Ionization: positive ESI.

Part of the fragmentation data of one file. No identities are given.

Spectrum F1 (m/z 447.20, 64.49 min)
m/z  norm. int.
447.2000  100
